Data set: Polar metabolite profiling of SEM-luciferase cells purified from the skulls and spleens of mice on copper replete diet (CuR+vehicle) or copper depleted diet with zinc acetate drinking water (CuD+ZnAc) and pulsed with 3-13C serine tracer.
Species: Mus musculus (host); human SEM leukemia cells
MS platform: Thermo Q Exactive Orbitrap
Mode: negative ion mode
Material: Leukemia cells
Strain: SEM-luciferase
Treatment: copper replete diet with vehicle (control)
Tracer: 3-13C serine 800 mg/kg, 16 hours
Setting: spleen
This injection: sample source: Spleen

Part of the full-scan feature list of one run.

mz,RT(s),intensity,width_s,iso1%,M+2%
123.999,716,7.3e7,9,-,-
338.990,716,1.4e7,20,7,3
136.994,717,7.9e6,23,9,6
153.997,720,5.8e8,17,6,4
106.996,720,1.3e8,24,7,5
110.991,720,1.9e7,17,6,4
264.953,720,9.6e6,29,-,-
197.987,721,1.2e9,22,7,5
213.982,721,5.2e7,24,8,5
122.991,721,1.2e7,20,7,21
198.986,721,6.1e6,22,-,-
138.986,721,5.8e6,17,-,-
152.989,722,1.4e7,19,-,-
168.984,722,4.5e6,21,-,-
175.025,723,3.0e7,7,-,-
125.002,724,4.8e6,22,-,-
169.992,724,4.5e6,36,10,-
129.020,727,1.2e7,27,-,-
175.025,729,3.1e7,8,-,-
402.012,729,5.5e6,14,11,-
251.470,729,4.6e6,15,22,-
481.979,730,3.0e7,13,11,4
129.020,732,1.7e7,15,6,-
173.010,732,1.4e7,38,7,-
94.981,735,9.9e6,6,-,-
462.068,735,9.8e6,10,18,5
230.530,735,9.5e6,13,19,-
304.080,736,5.4e6,10,14,-
175.025,737,2.8e7,5,-,-
94.981,739,9.8e6,51,-,-
175.025,745,2.7e7,20,-,-
134.048,745,4.5e6,24,-,-
116.983,747,1.5e7,8,-,-
116.983,753,1.8e7,21,3,1
198.005,754,1.7e7,74,-,-
216.015,758,1.3e7,27,7,-
175.025,763,2.4e7,6,-,-
153.997,764,3.2e7,6,-,-
153.997,768,3.0e7,14,5,-
129.020,768,5.6e6,85,-,-
521.985,770,2.4e7,14,16,5
175.025,770,2.3e7,9,-,-
543.953,770,5.4e6,14,30,17
347.027,773,2.5e7,15,13,3
189.005,774,1.4e7,15,7,-
175.025,777,2.6e7,5,-,-
175.025,785,2.9e7,7,-,-
153.997,787,2.9e7,11,5,-
101.025,787,4.5e6,49,-,-
153.997,792,2.6e7,6,-,-
127.004,795,8.6e6,19,-,-
153.997,809,2.6e7,29,-,-
135.030,814,5.4e6,36,-,-
302.053,815,6.3e7,13,14,2
106.996,815,5.6e6,8,-,-
320.063,816,1.6e8,13,14,2
240.052,816,1.1e7,15,14,2
159.528,816,9.5e6,13,13,-
216.052,816,8.3e6,13,10,-
110.025,816,4.6e6,13,7,-
175.025,823,2.3e7,13,-,-
153.997,828,2.5e7,8,-,-
175.025,829,2.8e7,8,-,-
106.996,833,5.8e6,110,-,-
153.997,837,2.4e7,19,-,-
347.027,842,6.0e6,19,14,4
175.025,847,2.7e7,10,-,-
175.025,855,2.6e7,12,-,-
173.105,858,1.1e7,22,7,-
153.997,860,2.2e7,13,5,-
135.030,860,5.1e6,50,-,-
175.025,865,2.5e7,20,-,-
153.997,869,2.2e7,12,5,-
213.982,877,1.9e7,25,7,4
94.981,877,1.0e7,64,-,-
135.030,898,5.1e6,14,-,-
410.961,920,1.5e8,25,17,8
153.997,923,2.7e7,63,5,-
135.030,938,4.5e6,5,-,-
106.996,947,4.7e6,32,-,-
175.025,951,2.0e7,30,-,-
153.997,955,1.8e7,9,5,-
153.997,965,2.0e7,19,4,-
135.030,965,4.7e6,35,-,-
363.978,968,5.1e6,19,15,2
135.030,978,4.5e6,20,-,-
175.025,988,1.9e7,15,-,-
153.997,993,1.7e7,15,5,-
175.025,1008,2.7e7,24,-,-
153.997,1009,1.7e7,30,-,-
94.981,1009,9.4e6,38,-,-
175.025,1025,1.3e7,6,-,-
